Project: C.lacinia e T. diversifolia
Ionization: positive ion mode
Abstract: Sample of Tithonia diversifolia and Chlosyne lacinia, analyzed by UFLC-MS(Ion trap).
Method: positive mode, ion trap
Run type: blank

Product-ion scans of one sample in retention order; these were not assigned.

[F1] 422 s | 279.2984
149.1262 999
159.1345 28
187.0854 47
191.2418 38
201.0145 29
205.1249 356
219.1593 330
223.0858 28
233.2106 22
243.2419 152
261.2690 61

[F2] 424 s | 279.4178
149.1456 999
191.2066 41
201.0841 164
205.1359 245
215.0545 76
219.1201 939
220.1479 30
223.0307 48
237.1482 32
261.1686 50

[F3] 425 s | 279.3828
149.1075 935
191.0860 44
201.1562 161
205.0794 707
219.1168 999
242.1481 50
243.2667 96
261.1891 61

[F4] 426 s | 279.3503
149.1277 999
159.0567 41
173.1797 29
201.0583 54
205.1221 357
219.1232 778
223.1795 42
243.1484 27
262.8983 26

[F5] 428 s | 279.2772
149.1123 999
159.0233 42
167.1478 21
201.1474 122
205.1471 329
217.1796 27
219.1561 769
223.2175 25

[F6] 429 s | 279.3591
149.1086 999
173.1794 21
201.1610 190
205.1176 493
219.1261 891
223.1706 47
255.9610 85
261.3046 24

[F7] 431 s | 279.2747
149.1311 999
171.0855 33
173.1170 32
183.2105 22
201.0995 127
204.7737 43
205.1682 362
219.1163 727
223.0927 31

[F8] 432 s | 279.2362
149.1531 999
191.1581 37
205.1625 462
219.1474 665
243.0544 28

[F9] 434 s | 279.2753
149.1234 964
159.1168 20
167.1146 41
191.0907 31
201.1658 128
205.1161 527
219.1270 999

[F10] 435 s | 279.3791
149.1409 999
191.1483 52
201.1702 298
205.1437 498
219.1330 964
223.1418 37
243.2498 25
261.2732 29

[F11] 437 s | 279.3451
149.1078 999
167.2128 46
191.0269 94
201.1175 258
205.1360 676
219.1085 835
223.2094 42
255.9290 30

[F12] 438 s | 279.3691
149.1296 999
187.0545 34
201.0922 62
205.1485 455
217.1171 36
219.0859 733
221.1483 58
256.0228 20
261.2914 95

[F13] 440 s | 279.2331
149.0900 999
201.1187 79
205.1470 274
219.1261 867
238.0546 25
242.2108 24
243.1169 54
255.9922 37
260.2419 30
261.3044 44
262.3043 20

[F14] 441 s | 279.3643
149.1365 806
201.1434 216
205.1507 535
215.2116 61
219.1097 999
223.1478 28
236.9295 93

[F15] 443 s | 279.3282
149.1062 999
191.0853 23
201.1343 146
205.0970 520
205.8743 24
219.1289 839
223.2008 56

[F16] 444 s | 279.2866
149.1217 842
201.1099 264
205.1436 314
218.2417 34
219.1570 999
232.1797 25

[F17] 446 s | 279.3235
149.1183 645
187.2421 32
201.0800 135
205.1065 529
219.1228 999
223.1395 79
237.8357 22

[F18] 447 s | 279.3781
149.1201 999
167.1478 20
191.0938 34
201.1639 141
203.8670 21
205.1578 468
219.1185 889
261.2736 29

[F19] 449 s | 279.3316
149.1025 999
201.0787 81
204.0876 57
205.0708 301
205.2238 57
219.0958 802
223.1376 71
261.2987 33

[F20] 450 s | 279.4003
149.1075 999
167.0856 22
201.1148 118
204.2466 50
205.0961 376
205.2404 61
219.1334 918
222.9642 37
244.8765 27

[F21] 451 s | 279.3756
149.1306 999
201.1504 76
205.1368 277
215.1790 26
219.1423 933
220.2418 66
261.0857 24

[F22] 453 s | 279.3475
149.1501 979
173.1843 61
191.0232 60
197.2096 58
201.1360 186
205.1002 499
219.1170 999
237.9591 23

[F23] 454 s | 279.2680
149.1104 999
159.1793 26
167.1591 40
197.1481 33
201.1059 234
205.1340 602
219.1184 698
222.2107 40
223.1832 43
249.0544 22

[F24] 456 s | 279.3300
137.1483 35
149.1179 999
167.1717 35
191.2302 80
201.1024 255
205.1260 614
219.1365 918
223.1792 24
261.0880 48

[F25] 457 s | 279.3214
141.0546 27
149.0961 843
201.2055 139
205.1276 470
219.1070 999
223.2071 59
261.0399 30

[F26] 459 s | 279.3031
149.1347 940
191.1226 36
201.1389 229
205.1156 459
219.1452 999

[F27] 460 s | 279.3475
149.0748 743
167.1171 23
191.2101 26
201.1501 143
205.1208 469
219.1120 999
223.2108 72
261.3135 35

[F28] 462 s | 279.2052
149.1380 913
171.1317 40
201.1055 116
205.1655 405
219.1325 999
246.2109 43
261.0943 43

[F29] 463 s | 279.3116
149.1264 999
191.1131 41
201.1262 160
205.1600 423
219.1622 866
223.1172 27
242.9605 28
243.2913 46
261.2610 50

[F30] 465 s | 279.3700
149.1136 999
191.1184 23
201.1223 130
205.1135 609
219.1404 856
223.1547 48
243.1487 36
261.2549 59
